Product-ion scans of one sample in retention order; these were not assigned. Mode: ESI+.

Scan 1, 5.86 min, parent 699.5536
* mz:198.1281 int:115
* mz:358.2604 int:372
* mz:358.7641 int:124
* mz:359.2663 int:34
* mz:361.2705 int:999
* mz:362.2729 int:226
* mz:363.2822 int:37
* mz:474.2357 int:37
* mz:527.3985 int:40

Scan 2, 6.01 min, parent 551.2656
* mz:379.1878 int:113
* mz:393.2093 int:136
* mz:408.2339 int:72
* mz:420.1914 int:70
* mz:421.1991 int:130
* mz:435.2188 int:194
* mz:436.2187 int:72
* mz:463.2190 int:75
* mz:508.2392 int:70
* mz:551.2631 int:999

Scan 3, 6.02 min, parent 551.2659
* mz:391.1903 int:122
* mz:392.1964 int:111
* mz:393.2108 int:127
* mz:407.2192 int:171
* mz:422.2087 int:163
* mz:435.2206 int:214
* mz:463.2122 int:107
* mz:509.2531 int:112
* mz:523.2755 int:116
* mz:551.2652 int:999

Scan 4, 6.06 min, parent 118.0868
* mz:97.0326 int:136
* mz:108.0085 int:89
* mz:115.9655 int:101
* mz:118.0868 int:999

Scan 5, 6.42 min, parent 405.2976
* mz:138.0586 int:73
* mz:201.1251 int:73
* mz:245.1836 int:70
* mz:262.0698 int:89
* mz:277.1906 int:70
* mz:289.2264 int:79
* mz:327.1870 int:73
* mz:345.2388 int:79
* mz:390.3318 int:70
* mz:405.3006 int:999

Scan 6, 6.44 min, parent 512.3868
* mz:83.0837 int:109
* mz:95.0977 int:133
* mz:140.0666 int:273
* mz:142.0255 int:999
* mz:161.1429 int:130
* mz:203.0225 int:102
* mz:445.2476 int:192
* mz:463.2556 int:158
* mz:493.3967 int:115
* mz:496.3267 int:102

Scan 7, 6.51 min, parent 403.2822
* mz:97.0990 int:73
* mz:121.1001 int:94
* mz:174.1150 int:86
* mz:181.0676 int:116
* mz:190.0859 int:90
* mz:192.9970 int:129
* mz:343.2205 int:107
* mz:345.1547 int:73
* mz:401.3026 int:60
* mz:403.2839 int:999

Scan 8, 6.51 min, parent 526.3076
* mz:86.0592 int:115
* mz:90.0076 int:93
* mz:104.0736 int:270
* mz:142.0267 int:251
* mz:149.1466 int:97
* mz:203.1799 int:104
* mz:332.2944 int:176
* mz:384.3595 int:97
* mz:388.3262 int:162
* mz:526.3054 int:999

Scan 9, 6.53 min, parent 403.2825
* mz:95.0874 int:61
* mz:211.1014 int:65
* mz:219.0570 int:65
* mz:253.1027 int:105
* mz:263.0159 int:78
* mz:279.2364 int:65
* mz:319.1861 int:65
* mz:367.3297 int:68
* mz:386.3786 int:88
* mz:403.2823 int:999

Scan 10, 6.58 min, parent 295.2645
* mz:83.0874 int:51
* mz:85.0265 int:117
* mz:113.0588 int:170
* mz:119.0802 int:63
* mz:233.1818 int:66
* mz:233.2277 int:70
* mz:257.7190 int:46
* mz:288.1934 int:51
* mz:293.2083 int:51
* mz:295.2637 int:999

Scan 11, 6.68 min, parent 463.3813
* mz:165.0900 int:503
* mz:177.0923 int:57
* mz:202.1263 int:54
* mz:205.1222 int:87
* mz:331.2745 int:83
* mz:345.2793 int:91
* mz:427.3560 int:999
* mz:428.3091 int:47
* mz:428.3596 int:424
* mz:429.3638 int:100

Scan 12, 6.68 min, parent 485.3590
* mz:83.0897 int:117
* mz:104.0722 int:113
* mz:161.0979 int:99
* mz:190.9986 int:67
* mz:203.1891 int:99
* mz:237.2181 int:81
* mz:249.1101 int:78
* mz:275.0157 int:99
* mz:363.2532 int:81
* mz:485.3634 int:999

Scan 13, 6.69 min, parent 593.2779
* mz:373.1507 int:50
* mz:403.1925 int:77
* mz:431.1873 int:81
* mz:445.2158 int:57
* mz:460.2230 int:96
* mz:461.2400 int:82
* mz:505.2296 int:101
* mz:533.2569 int:120
* mz:534.2674 int:61
* mz:593.2753 int:999

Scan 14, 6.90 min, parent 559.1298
* mz:79.0555 int:64
* mz:123.0339 int:64
* mz:229.0050 int:91
* mz:355.0726 int:141
* mz:391.2811 int:68
* mz:422.3472 int:64
* mz:486.7651 int:73
* mz:556.4760 int:96
* mz:557.2415 int:137
* mz:559.1289 int:999

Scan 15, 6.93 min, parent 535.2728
* mz:391.1912 int:54
* mz:405.2117 int:54
* mz:406.2119 int:51
* mz:407.2247 int:78
* mz:419.2235 int:70
* mz:435.2532 int:71
* mz:447.2178 int:84
* mz:449.2346 int:67
* mz:507.2727 int:51
* mz:535.2704 int:999

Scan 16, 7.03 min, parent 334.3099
* mz:124.0732 int:13
* mz:163.0728 int:16
* mz:193.1977 int:10
* mz:201.1099 int:12
* mz:224.2061 int:14
* mz:255.1508 int:12
* mz:289.1854 int:14
* mz:315.0904 int:11
* mz:317.2092 int:11
* mz:334.3104 int:999

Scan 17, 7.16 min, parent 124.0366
* mz:106.0145 int:318
* mz:124.0370 int:999

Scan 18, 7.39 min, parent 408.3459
* mz:124.1076 int:87
* mz:147.0821 int:129
* mz:147.1158 int:129
* mz:151.1497 int:147
* mz:165.1281 int:110
* mz:183.1202 int:106
* mz:304.2915 int:258
* mz:322.2976 int:157
* mz:373.1340 int:87
* mz:408.3458 int:999

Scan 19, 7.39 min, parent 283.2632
* mz:91.0429 int:135
* mz:107.0815 int:71
* mz:111.1209 int:87
* mz:185.1413 int:94
* mz:198.1819 int:67
* mz:208.8834 int:61
* mz:226.8979 int:67
* mz:265.1734 int:61
* mz:265.2521 int:54
* mz:283.2669 int:999

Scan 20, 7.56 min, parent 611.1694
* mz:167.0565 int:276
* mz:223.0634 int:479
* mz:225.0443 int:723
* mz:285.0091 int:531
* mz:299.0640 int:365
* mz:355.0694 int:999
* mz:356.0701 int:253
* mz:359.0260 int:235
* mz:371.0999 int:933
* mz:372.1046 int:249

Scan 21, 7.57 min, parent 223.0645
* mz:114.9936 int:172
* mz:124.0381 int:190
* mz:163.0104 int:155
* mz:191.0010 int:198
* mz:200.9765 int:138
* mz:207.0319 int:999
* mz:209.0003 int:146
* mz:209.0315 int:250
* mz:212.9320 int:198
* mz:223.0651 int:990

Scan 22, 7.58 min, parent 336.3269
* mz:97.0680 int:32
* mz:111.0818 int:23
* mz:175.0032 int:33
* mz:234.1216 int:23
* mz:251.9225 int:25
* mz:280.2589 int:37
* mz:301.1792 int:35
* mz:308.9070 int:27
* mz:312.9543 int:24
* mz:336.3262 int:999

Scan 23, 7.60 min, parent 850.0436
* mz:175.0233 int:104
* mz:248.9261 int:92
* mz:279.0182 int:90
* mz:319.9320 int:109
* mz:339.9505 int:120
* mz:675.9514 int:90
* mz:693.9846 int:92
* mz:807.9945 int:999
* mz:809.0069 int:339
* mz:810.0594 int:95

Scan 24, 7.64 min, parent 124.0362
* mz:97.0094 int:383
* mz:124.0389 int:999

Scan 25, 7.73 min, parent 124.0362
* mz:84.0442 int:270
* mz:124.0358 int:999

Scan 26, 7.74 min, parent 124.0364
* mz:107.0614 int:537
* mz:124.0358 int:999

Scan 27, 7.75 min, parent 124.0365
* mz:85.0770 int:120
* mz:97.1021 int:216
* mz:124.0375 int:999

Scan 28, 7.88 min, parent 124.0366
* mz:123.0892 int:194
* mz:123.9641 int:75
* mz:124.0360 int:283
* mz:124.0863 int:999

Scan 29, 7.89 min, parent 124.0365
* mz:90.0024 int:224
* mz:122.0869 int:168
* mz:124.0358 int:999

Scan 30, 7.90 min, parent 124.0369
* mz:123.0551 int:83
* mz:123.0837 int:111
* mz:123.1035 int:69
* mz:124.0373 int:322
* mz:124.0864 int:999
